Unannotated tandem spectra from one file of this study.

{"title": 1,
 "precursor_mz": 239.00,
 "mz": [41.000,135.000,189.000],
 "h": [0.244,1.000,0.270]}
